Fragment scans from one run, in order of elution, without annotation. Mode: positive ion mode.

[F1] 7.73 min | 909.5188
184.075 2
189.109 2
229.143 2
257.177 2
283.017 2
305.980 6
306.980 2
425.214 1
465.249 1
485.297 1
507.305 1
681.386 4
682.398 1
721.419 2
722.420 2
723.436 1
907.506 2
909.520 100

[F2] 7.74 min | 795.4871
184.072 13
185.075 1
793.474 2
795.488 100

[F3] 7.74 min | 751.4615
184.072 8
184.949 1
185.074 1
189.115 1
229.139 1
243.159 1
257.173 2
313.275 1
361.274 1
367.194 2
387.286 1
467.262 1
478.333 2
502.329 1
506.361 1
535.318 1
749.445 1
751.462 100

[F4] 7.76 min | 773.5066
171.101 19
175.095 14
184.073 100
189.112 42
239.163 19
243.158 39
257.175 99
329.232 15
343.247 24
413.253 59
414.257 14
427.268 29
499.327 65
500.330 17
513.343 24
669.422 19
755.496 32
756.500 18

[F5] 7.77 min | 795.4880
184.072 7
757.500 1
795.488 100

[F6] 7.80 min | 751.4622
133.083 1
181.954 1
184.072 12
184.950 5
257.175 1
313.277 3
337.167 3
361.273 2
367.194 6
368.199 1
387.289 2
478.330 3
479.332 2
495.296 2
502.326 1
506.361 4
507.368 1
751.464 100

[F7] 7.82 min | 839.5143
184.074 16
288.189 1
297.169 1
315.212 1
525.307 3
526.314 2
553.335 3
554.346 1
565.340 2
566.340 1
593.369 3
837.503 4
839.517 100

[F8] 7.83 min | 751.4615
133.082 3
147.102 3
184.071 45
184.952 3
185.076 4
191.131 3
257.173 3
313.283 3
361.166 3
361.273 9
367.194 6
387.289 9
478.332 5
479.331 2
506.354 5
523.321 3
749.440 3
751.466 100

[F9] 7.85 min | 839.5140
133.084 3
184.072 82
185.074 6
837.498 8
839.517 100

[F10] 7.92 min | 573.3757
125.093 25
143.105 9
153.089 18
171.102 37
184.071 19
189.111 59
190.117 9
221.153 11
239.165 43
257.173 81
258.174 15
325.233 17
409.257 7
427.266 30
428.271 13
513.291 9
513.343 100
514.345 47

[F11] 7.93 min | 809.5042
184.072 42
185.076 3
809.504 100

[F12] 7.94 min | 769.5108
125.096 12
153.090 15
171.101 21
184.072 92
189.112 34
190.117 6
221.152 14
239.163 30
257.174 62
258.179 11
409.261 16
427.268 38
428.272 10
513.342 20
665.425 6
766.476 8
767.458 100
769.509 49

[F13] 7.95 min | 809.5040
184.072 63
185.075 4
809.504 100

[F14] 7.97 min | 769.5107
125.093 8
133.083 5
171.101 7
184.072 100
189.111 15
221.152 6
229.143 7
239.163 12
257.174 27
285.204 7
325.234 6
409.257 5
427.267 11
455.299 6
513.346 6
766.477 6
767.460 62
769.511 20

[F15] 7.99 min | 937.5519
133.086 2
184.073 3
189.112 2
229.143 2
243.155 1
257.172 2
258.175 1
305.978 2
467.278 1
479.269 1
514.348 1
521.295 1
709.415 3
723.432 1
749.445 2
750.450 1
935.528 2
937.553 100

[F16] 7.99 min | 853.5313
103.074 1
133.086 2
140.070 2
146.983 1
147.100 1
177.113 2
184.072 27
185.076 3
189.109 2
258.182 1
472.301 1
851.522 4
851.672 1
853.530 100

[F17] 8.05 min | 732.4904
125.095 11
171.101 8
184.072 100
185.076 7
189.111 20
203.127 30
239.162 13
257.173 34
271.189 52
272.192 10
409.261 9
427.270 31
428.273 8
441.284 22
513.345 21
514.348 11
527.360 9
697.453 8

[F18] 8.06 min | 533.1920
161.095 78
162.097 5
164.016 4
175.111 37
176.115 6
231.173 100
232.178 17
382.184 42
383.187 11

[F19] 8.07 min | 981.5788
89.057 1
133.087 1
147.098 2
177.108 1
184.076 3
189.154 1
229.141 1
230.148 2
257.173 1
478.317 1
485.307 1
497.273 1
537.296 1
667.369 1
753.449 1
979.543 1
979.595 1
981.577 100

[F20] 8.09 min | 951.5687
184.072 1
229.142 1
257.172 1
258.175 1
427.269 1
467.261 3
468.266 1
485.310 1
486.313 1
487.324 1
507.293 4
508.303 1
656.405 1
723.436 1
763.458 1
764.463 1
949.546 1
951.566 100

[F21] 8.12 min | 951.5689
171.099 1
184.072 1
189.113 1
229.146 1
230.145 1
257.175 1
427.268 1
467.259 1
486.313 1
507.292 1
723.429 3
724.436 1
763.468 2
764.465 1
912.581 1
951.569 100

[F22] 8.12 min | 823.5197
184.072 34
185.074 2
305.982 2
823.521 100

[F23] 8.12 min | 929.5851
171.100 13
189.110 34
211.132 12
229.143 100
230.147 15
239.164 14
257.174 52
399.236 18
427.269 50
428.273 12
485.311 44
486.313 14
513.343 33
655.406 14
683.436 19
741.480 17
911.571 16
912.585 10

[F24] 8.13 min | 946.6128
171.101 12
189.111 24
211.129 10
229.143 100
257.174 65
258.178 10
399.234 18
427.268 44
428.275 16
485.313 49
486.314 16
513.343 36
655.411 14
656.408 9
683.444 19
741.478 24
911.577 17
912.572 10

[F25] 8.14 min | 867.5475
184.072 2
257.173 1
315.216 1
316.220 1
514.345 1
553.334 3
554.351 1
593.371 2
594.375 1
865.533 1
867.546 100

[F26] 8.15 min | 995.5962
184.074 2
215.123 1
229.145 1
315.216 1
443.262 1
472.304 1
485.310 1
486.311 1
507.284 1
511.271 1
681.387 1
695.407 1
721.424 1
767.483 1
956.602 1
993.589 3
995.597 100

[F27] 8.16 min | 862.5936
133.086 28
171.101 28
184.073 46
189.112 37
229.144 20
239.160 23
257.174 76
315.216 100
316.216 27
343.246 51
427.268 47
485.314 55
513.343 89
514.346 29
571.383 41
741.476 38
769.511 21
827.555 27

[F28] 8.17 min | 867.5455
87.042 1
103.072 1
133.084 2
145.118 1
184.032 1
184.073 7
186.076 1
191.126 2
305.988 1
316.215 1
525.287 1
553.337 3
554.340 2
593.370 2
594.371 1
829.566 1
865.535 3
867.547 100

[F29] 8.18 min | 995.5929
133.084 1
175.108 1
184.070 4
191.120 1
257.150 1
257.178 1
258.174 1
472.288 1
485.292 1
593.365 1
681.391 1
767.454 1
768.469 1
807.468 1
956.616 1
993.580 2
995.596 100

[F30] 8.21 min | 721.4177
89.058 4
133.084 14
147.101 4
184.072 100
185.077 10
191.128 4
542.496 11
666.490 8
721.416 69

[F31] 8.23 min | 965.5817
184.071 1
257.175 1
414.258 1
428.268 1
500.333 1
514.349 1
963.574 1
965.585 100

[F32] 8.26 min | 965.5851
133.080 1
159.136 1
184.074 3
189.108 1
229.145 1
239.165 1
257.172 1
271.186 1
467.257 1
485.318 1
499.317 1
500.339 1
514.352 1
521.307 1
723.433 1
737.452 1
963.562 1
965.583 100

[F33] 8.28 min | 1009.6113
184.074 2
229.142 2
230.147 1
257.175 1
258.176 1
315.216 1
485.309 1
486.314 1
507.303 1
525.305 1
565.336 1
695.402 1
723.432 1
763.463 1
781.476 1
782.486 1
1007.579 2
1009.610 100

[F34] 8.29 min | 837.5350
184.073 50
185.076 3
837.536 100

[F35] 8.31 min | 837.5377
133.085 2
184.072 26
185.076 2
837.537 100

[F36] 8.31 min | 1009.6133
147.100 1
184.072 2
189.110 1
229.142 1
257.174 1
525.303 1
553.336 1
593.369 1
695.404 1
781.476 1
821.503 1
971.643 1
1007.592 1
1009.612 100

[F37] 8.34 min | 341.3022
86.096 6
98.978 5
124.999 17
184.073 100
256.262 5
262.253 19
263.254 8
264.266 42

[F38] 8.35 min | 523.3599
104.107 14
107.086 5
109.104 8
111.043 7
123.116 4
141.126 6
147.119 4
149.097 5
184.074 100
185.073 11
186.079 4
195.994 5
211.152 5
256.006 6
264.269 5
274.000 5
523.365 56

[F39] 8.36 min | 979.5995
189.113 1
257.174 1
258.176 1
427.266 1
428.269 1
513.339 1
514.347 1
515.349 1
977.585 1
979.600 100

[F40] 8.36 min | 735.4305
89.055 1
129.094 1
131.074 1
133.085 7
145.121 1
147.101 3
159.139 1
177.112 3
184.043 1
184.072 24
185.073 4
186.076 3
191.128 2
199.095 1
205.140 1
213.111 1
507.298 1
735.431 100

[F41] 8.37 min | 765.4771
89.056 4
103.075 3
133.086 14
147.103 4
159.137 3
177.111 9
184.072 74
185.074 9
186.074 5
191.128 7
199.092 3
249.168 3
481.280 3
623.502 3
765.477 100

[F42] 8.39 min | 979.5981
257.175 1
427.274 1
428.266 1
513.347 1
514.353 1
979.611 100

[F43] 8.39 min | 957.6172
171.100 14
184.070 7
189.110 29
221.151 9
239.160 14
257.173 100
258.179 13
409.257 8
427.269 81
428.273 21
513.342 88
514.345 28
665.430 7
683.436 35
684.441 15
769.509 13
939.608 15
940.607 10

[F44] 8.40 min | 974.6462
171.101 11
189.111 27
229.141 8
239.161 9
257.174 92
258.178 12
271.192 7
427.270 89
428.271 20
485.308 9
513.342 100
514.346 29
683.437 38
684.444 16
769.517 21
770.515 9
939.608 24
940.607 19

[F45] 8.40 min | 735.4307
89.060 4
133.084 11
147.102 6
177.113 5
184.072 78
185.075 10
191.127 6
341.305 14
378.282 8
381.297 100
521.270 8
735.430 56

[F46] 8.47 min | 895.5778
133.084 1
177.112 1
184.072 1
189.112 1
191.122 1
427.269 1
514.352 1
893.571 1
895.577 100

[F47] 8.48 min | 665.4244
89.057 5
101.060 3
133.086 6
147.098 4
177.112 3
184.073 8
199.167 5
229.145 5
235.156 3
437.284 19
438.288 5
467.264 21
468.267 4
477.319 10
478.324 4
507.297 6
663.413 4
665.425 100

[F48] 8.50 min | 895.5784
89.060 3
103.075 2
133.085 7
147.100 2
159.137 2
177.112 3
184.072 5
191.125 4
235.154 1
257.169 1
284.000 1
305.969 1
343.246 2
427.272 1
553.329 1
581.369 1
893.562 1
895.578 100

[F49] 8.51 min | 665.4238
89.056 6
101.058 4
133.082 11
147.103 7
177.111 7
184.074 16
189.009 4
189.110 5
191.128 5
205.144 4
213.109 5
229.144 6
257.134 6
437.289 18
467.262 10
477.316 10
663.415 39
665.429 100

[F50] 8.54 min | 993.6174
129.090 1
133.084 2
153.090 1
177.110 2
184.074 5
189.110 2
191.133 2
203.124 1
240.172 2
243.163 2
257.175 3
271.194 1
427.267 6
441.276 2
485.311 2
492.475 3
513.337 2
993.615 100

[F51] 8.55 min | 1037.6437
147.046 1
184.073 1
229.140 1
257.173 1
258.182 1
315.216 1
316.221 1
485.312 1
486.319 1
513.348 1
514.341 1
553.333 1
593.369 1
723.436 1
763.467 1
998.664 1
1035.629 2
1037.643 100

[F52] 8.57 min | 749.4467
133.084 10
177.112 7
184.073 100
185.075 9
191.125 5
749.450 62

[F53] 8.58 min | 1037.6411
133.086 1
177.113 1
184.074 1
229.145 2
230.142 1
257.176 2
258.179 1
428.277 1
485.315 1
486.312 1
513.344 1
514.345 2
742.479 1
743.502 1
849.540 1
1000.652 1
1035.616 2
1037.644 100

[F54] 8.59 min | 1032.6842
171.100 20
189.110 36
229.143 100
257.175 90
315.214 43
343.251 36
427.272 47
428.278 18
485.312 95
513.344 100
514.348 25
571.383 19
683.460 18
741.478 35
769.504 25
827.558 21
997.648 54
998.660 24

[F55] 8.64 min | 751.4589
89.058 6
103.073 7
129.088 4
133.084 26
145.122 5
147.100 16
177.112 12
180.100 4
184.072 42
185.076 5
191.128 15
203.160 4
205.145 8
235.155 6
361.270 11
362.275 4
749.448 23
751.460 100

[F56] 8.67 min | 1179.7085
147.099 4
184.072 22
186.126 3
191.124 3
198.093 3
229.132 3
257.173 4
601.491 3
685.435 3
725.576 3
787.606 3
1177.717 3
1179.698 100

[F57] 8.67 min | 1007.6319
159.099 2
184.072 8
203.128 2
205.139 3
206.053 7
213.108 2
229.146 5
235.148 3
239.160 3
243.160 2
257.174 5
271.186 5
272.193 2
405.904 3
485.316 3
499.327 2
514.347 3
1007.633 100

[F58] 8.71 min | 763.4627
133.085 3
184.072 54
185.074 3
623.504 4
763.461 100

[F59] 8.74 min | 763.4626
133.086 6
177.111 4
184.072 100
185.076 9
623.504 13
763.464 58

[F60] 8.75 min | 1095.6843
133.081 1
147.042 2
147.105 3
184.076 6
189.114 2
257.172 2
315.215 2
355.070 2
427.261 2
457.290 1
496.358 12
497.362 5
513.342 2
514.345 1
593.349 1
809.507 2
1093.668 2
1095.682 100

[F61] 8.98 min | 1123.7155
103.022 1
133.087 2
147.098 1
159.138 1
177.111 1
184.072 3
257.170 1
258.178 1
292.126 1
513.343 1
514.348 1
770.513 1
809.451 1
809.502 1
810.488 1
828.560 1
849.555 1
1123.715 100

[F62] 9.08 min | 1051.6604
89.045 3
89.058 3
133.087 3
147.046 3
147.100 3
177.108 4
178.002 3
184.074 7
199.090 4
203.126 3
203.164 4
239.103 3
243.154 3
693.478 3
1047.653 5
1048.645 3
1049.680 7
1051.660 100

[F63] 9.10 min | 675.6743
135.117 4
149.130 5
184.072 100
185.075 6
303.305 12
321.314 19
338.340 57
339.345 13

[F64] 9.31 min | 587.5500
184.073 3
239.133 2
299.135 3
300.145 2
558.026 3
587.548 100

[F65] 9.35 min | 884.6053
133.084 19
147.100 13
177.109 10
184.073 19
185.068 5
191.127 6
203.159 7
205.146 6
217.179 6
267.998 8
283.021 7
283.994 7
305.982 7
313.267 5
339.286 5
627.530 9
628.538 6
884.611 100

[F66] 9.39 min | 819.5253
133.083 5
147.100 5
184.072 100
185.073 9
819.524 22

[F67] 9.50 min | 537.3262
121.101 4
147.114 9
253.042 100
254.044 6
264.265 5
271.056 6
281.295 8
282.275 27
283.278 10
299.304 8
309.104 98
310.109 17
365.166 87
366.171 21
421.230 14
422.236 7
499.274 14
535.389 7

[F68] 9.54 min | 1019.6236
133.089 5
191.071 4
372.227 5
1019.630 100

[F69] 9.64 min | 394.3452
106.067 3
134.094 16
149.024 1
184.074 10
185.073 1
236.230 1
262.249 2
264.270 4
323.257 3
324.264 1
356.246 1
394.345 100

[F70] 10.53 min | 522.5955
264.266 11
270.319 5
522.600 100

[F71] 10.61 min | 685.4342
685.290 2
685.320 3
685.437 100

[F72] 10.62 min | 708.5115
184.068 5
439.200 16
495.200 5
495.269 69
496.273 26
497.274 5
551.327 100
552.327 29
553.343 9
607.389 62
608.401 26
609.395 5
639.498 9
663.454 33
664.460 23
665.468 11

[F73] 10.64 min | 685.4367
609.400 1
685.435 100

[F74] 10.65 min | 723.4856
439.201 10
495.264 51
496.268 20
551.329 62
552.331 20
607.392 48
608.392 18
609.389 5
663.457 27
664.459 10
685.435 100
686.436 21

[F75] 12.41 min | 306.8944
132.966 14
135.970 12
143.858 8
172.863 36
179.881 10
180.886 9
190.871 10
198.896 8
202.871 9
207.896 15
208.882 20
214.891 10
215.900 39
217.893 10
225.896 15
226.893 100
235.894 10
254.885 13

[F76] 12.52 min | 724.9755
540.999 5
581.960 4
582.013 18
602.024 10
622.031 7
663.950 6
681.948 19
683.950 31
684.961 7
685.948 12
701.963 100
702.963 13
703.962 45
704.981 6
711.950 22
712.943 6
713.944 7
724.974 8

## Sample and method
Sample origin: Homo sapiens
Instrument: maXis
Material: plasma
Project: S aureus infection biomarkers
